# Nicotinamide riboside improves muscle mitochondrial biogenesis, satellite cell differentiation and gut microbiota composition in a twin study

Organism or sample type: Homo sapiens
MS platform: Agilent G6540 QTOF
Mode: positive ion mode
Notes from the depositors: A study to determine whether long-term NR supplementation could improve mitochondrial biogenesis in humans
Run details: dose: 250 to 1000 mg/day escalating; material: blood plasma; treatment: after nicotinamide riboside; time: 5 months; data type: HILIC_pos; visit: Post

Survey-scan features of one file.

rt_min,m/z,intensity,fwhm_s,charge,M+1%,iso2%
0.42,1194.821,1.2e5,2,1,77,31
0.42,1221.829,1.1e4,2,1,73,-
0.43,663.455,1.8e6,2,1,44,10
0.43,515.414,1.2e6,2,1,31,8
0.43,532.441,1.1e6,2,1,33,9
0.43,537.395,5.3e4,2,1,34,11
0.43,604.461,4.9e4,2,1,33,11
0.43,647.459,3.9e4,3,1,43,11
0.43,707.493,2.5e4,2,-,-,-
0.43,553.369,2.4e4,2,1,37,16
0.43,329.215,2.1e4,2,1,22,-
0.43,708.502,1.9e4,2,1,36,7
0.43,750.408,1.7e4,2,1,47,52
0.43,607.391,1.7e4,2,-,-,-
0.43,621.311,1.2e4,2,-,-,-
0.43,499.436,1.1e4,2,-,-,-
0.43,680.481,9.4e3,2,-,-,-
0.43,721.506,9.2e3,2,1,55,-
0.43,801.552,4.7e3,2,-,-,-
0.43,934.640,4.4e3,2,-,-,-
0.44,431.179,5.3e4,2,1,28,-
0.44,637.306,3.1e4,2,1,35,-
0.44,654.332,2.7e4,2,1,33,-
0.44,531.409,2.4e4,4,-,-,-
0.44,429.373,2.0e4,3,-,-,-
0.44,565.405,1.7e4,2,-,-,-
0.44,566.410,1.5e4,2,-,-,-
0.44,316.121,1.2e4,2,-,-,-
0.44,473.318,1.1e4,2,-,-,-
0.44,549.410,1.1e4,2,-,-,-
0.44,567.417,9.6e3,3,-,-,-
0.44,550.414,8.6e3,2,-,-,-
0.44,474.319,5.8e3,2,-,-,-
0.44,583.413,4.3e3,2,-,-,-
0.45,226.181,4.7e5,2,1,14,-
0.45,228.197,4.3e5,2,1,14,1
0.45,338.342,1.9e5,2,1,24,6
0.45,244.191,1.9e5,2,1,13,-
0.45,208.170,7.3e4,2,-,-,-
0.45,551.425,4.2e4,2,1,43,12
0.45,198.186,3.6e4,2,-,-,-
0.45,209.154,2.2e4,2,1,15,-
0.45,191.143,1.9e4,2,-,-,-
0.45,368.316,1.7e4,2,1,23,-
0.45,254.212,1.7e4,4,-,-,-
0.45,256.228,1.4e4,3,-,-,-
0.45,214.181,1.3e4,4,-,-,-
0.45,173.133,1.2e4,2,-,-,-
0.45,242.176,1.1e4,2,-,-,-
0.45,369.351,1.0e4,2,-,-,-
0.45,285.218,9.7e3,2,-,-,-
0.45,714.370,8.9e3,2,-,-,-
0.45,193.159,8.4e3,2,-,-,-
0.45,742.400,8.2e3,2,-,-,-
0.45,272.223,8.1e3,2,-,-,-
0.45,211.170,7.8e3,4,-,-,-
0.45,424.282,7.2e3,2,-,-,-
0.45,399.251,6.8e3,2,-,-,-
0.45,175.148,6.2e3,2,-,-,-
0.45,694.329,5.7e3,2,-,-,-
0.45,163.148,5.4e3,2,-,-,-
0.45,170.154,4.9e3,4,-,-,-
0.45,588.350,3.8e3,2,-,-,-
0.45,530.311,3.4e3,2,-,-,-
0.45,491.291,2.9e3,4,-,-,-
0.46,568.297,2.2e6,2,1,26,6
0.46,585.272,3.9e5,2,1,35,7
0.46,575.468,1.4e5,2,1,38,-
0.46,577.483,1.4e5,3,1,35,13
0.46,640.318,1.2e5,2,1,29,8
0.46,816.423,6.4e4,2,1,37,11
0.46,595.494,6.3e4,2,1,34,13
0.46,392.192,5.9e4,2,1,20,-
0.46,584.264,5.7e4,3,-,-,-
0.46,279.232,4.9e4,2,1,17,-
0.46,593.478,4.6e4,3,1,40,-
0.46,622.308,3.8e4,2,1,32,18
0.46,557.456,3.8e4,2,1,41,-
0.46,573.452,3.7e4,2,1,40,-
0.46,299.140,2.8e4,2,1,19,-
0.46,281.248,2.3e4,2,1,22,-
0.46,177.055,2.1e4,2,-,-,-
0.46,591.463,2.1e4,2,-,-,-
0.46,312.159,1.7e4,2,-,-,-
0.46,223.097,1.7e4,2,1,14,-
0.46,595.307,1.4e4,2,-,-,-
0.46,547.436,1.3e4,3,1,39,-
0.46,336.325,1.2e4,3,1,23,-
0.46,299.258,1.2e4,2,-,-,-
0.46,297.243,1.2e4,2,1,19,-
0.46,436.219,1.1e4,2,-,-,-
0.46,617.477,1.0e4,3,1,42,-
0.46,452.394,8.9e3,3,1,30,-
0.46,464.212,8.9e3,2,-,-,-
0.46,619.500,7.5e3,3,1,40,-
0.46,408.368,7.4e3,3,1,25,-
0.46,524.271,7.3e3,2,1,32,-
0.46,589.446,7.2e3,4,-,-,-
0.46,354.337,7.0e3,2,-,-,-
0.46,352.321,7.0e3,2,-,-,-
0.46,149.023,6.8e3,3,-,-,-
0.46,571.441,5.9e3,2,-,-,-
0.46,403.357,5.8e3,2,-,-,-
0.46,555.442,5.6e3,2,-,-,-
0.46,405.372,5.4e3,3,-,-,-
0.46,475.299,5.2e3,4,-,-,-
0.46,99.044,5.1e3,2,-,-,-
0.46,315.253,4.7e3,2,-,-,-
0.46,450.234,4.5e3,2,-,-,-
0.46,597.449,4.3e3,2,-,-,-
0.46,435.348,4.3e3,2,-,-,-
0.46,475.378,4.3e3,2,-,-,-
0.46,251.201,4.2e3,2,-,-,-
0.46,529.426,4.0e3,3,1,36,-
0.46,581.241,4.0e3,2,-,-,-
0.46,587.435,4.0e3,5,-,-,-
0.46,477.392,3.8e3,2,-,-,-
0.46,401.268,3.7e3,2,-,-,-
0.46,545.420,3.7e3,3,-,-,-
0.46,609.480,3.6e3,2,-,-,-
0.46,444.378,3.5e3,3,-,-,-
0.46,583.257,3.5e3,2,-,-,-
0.46,611.498,3.4e3,2,-,-,-
0.46,870.433,3.0e3,4,-,-,-
0.46,582.246,2.5e3,4,-,-,-
0.46,495.403,2.4e3,3,-,-,-
0.46,439.375,2.4e3,4,-,-,-
0.47,286.145,3.6e5,2,1,18,-
0.47,320.171,7.4e4,2,1,17,-
0.47,468.390,1.9e4,3,1,36,-
0.47,424.363,1.8e4,2,1,29,-
0.47,521.420,1.4e4,3,1,37,21
0.47,380.337,1.4e4,2,1,23,-
0.47,519.405,1.2e4,3,1,39,-
0.47,549.450,1.1e4,4,1,37,-
0.47,639.531,8.5e3,2,-,-,-
0.47,295.227,8.4e3,3,1,27,-
0.47,615.459,6.2e3,2,1,64,-
0.47,637.515,6.2e3,2,1,39,-
0.47,496.420,6.0e3,4,-,-,-
0.47,491.373,5.8e3,2,1,40,-
0.47,556.296,5.7e3,2,-,-,-
0.47,300.288,5.7e3,2,-,-,-
0.47,540.444,5.6e3,4,1,45,-
0.47,633.451,5.6e3,2,1,46,-
0.47,201.054,5.5e3,2,-,-,-
0.47,277.217,5.0e3,3,-,-,-
0.47,496.275,4.8e3,2,-,-,-
0.47,249.206,4.7e3,2,-,-,-
0.47,631.438,4.5e3,2,-,-,-
0.47,284.129,4.4e3,4,-,-,-
0.47,493.388,4.3e3,3,-,-,-
0.47,836.465,4.3e3,2,-,-,-
0.47,463.343,4.3e3,3,-,-,-
0.47,539.435,4.3e3,2,-,-,-
0.47,651.520,3.9e3,2,-,-,-
0.47,363.311,3.5e3,4,-,-,-
0.47,313.238,3.4e3,2,-,-,-
0.47,501.395,3.2e3,4,-,-,-
0.47,584.472,3.1e3,4,-,-,-
0.47,503.408,3.1e3,3,-,-,-
0.47,489.357,2.6e3,4,-,-,-
0.47,641.541,2.6e3,2,-,-,-
0.47,507.374,2.4e3,2,-,-,-
0.47,324.289,2.3e3,3,-,-,-
0.48,415.212,1.5e4,2,-,-,-
0.48,512.416,1.3e4,2,1,34,-
0.48,183.078,1.3e4,2,-,-,-
0.48,324.202,7.8e3,2,-,-,-
0.48,556.443,7.8e3,4,-,-,-
0.48,239.129,7.2e3,2,-,-,-
0.48,302.139,6.0e3,2,-,-,-
0.48,163.075,5.9e3,2,-,-,-
0.48,698.360,5.6e3,2,-,-,-
0.48,158.154,5.3e3,14,-,-,-
0.48,471.377,4.9e3,2,-,-,-
0.48,272.129,4.7e3,2,-,-,-
0.48,315.195,4.4e3,2,-,-,-
0.48,600.468,4.0e3,3,1,36,-
0.48,465.358,3.5e3,4,-,-,-
0.48,417.337,3.3e3,2,-,-,-
0.48,433.330,2.7e3,5,-,-,-
0.49,387.194,1.7e5,2,1,21,-
0.49,207.160,4.9e4,2,-,-,-
0.49,431.233,2.7e4,2,1,45,-
0.49,431.316,1.8e4,2,1,28,-
0.49,200.165,1.5e4,2,-,-,-
0.49,430.244,1.3e4,2,-,-,-
0.49,131.107,7.6e3,2,-,-,-
0.49,445.247,5.6e3,2,-,-,-
0.49,73.065,4.8e3,2,-,-,-
0.49,437.374,3.9e3,2,-,-,-
0.49,109.101,3.6e3,4,-,-,-
0.49,804.459,3.4e3,2,-,-,-
0.49,764.408,3.1e3,2,-,-,-
0.49,512.270,2.6e3,6,-,-,-
0.50,182.058,1.9e4,2,-,-,-
0.50,165.031,1.2e4,2,-,-,-
0.50,338.182,9.8e3,2,-,-,-
0.50,447.311,4.9e3,2,-,-,-
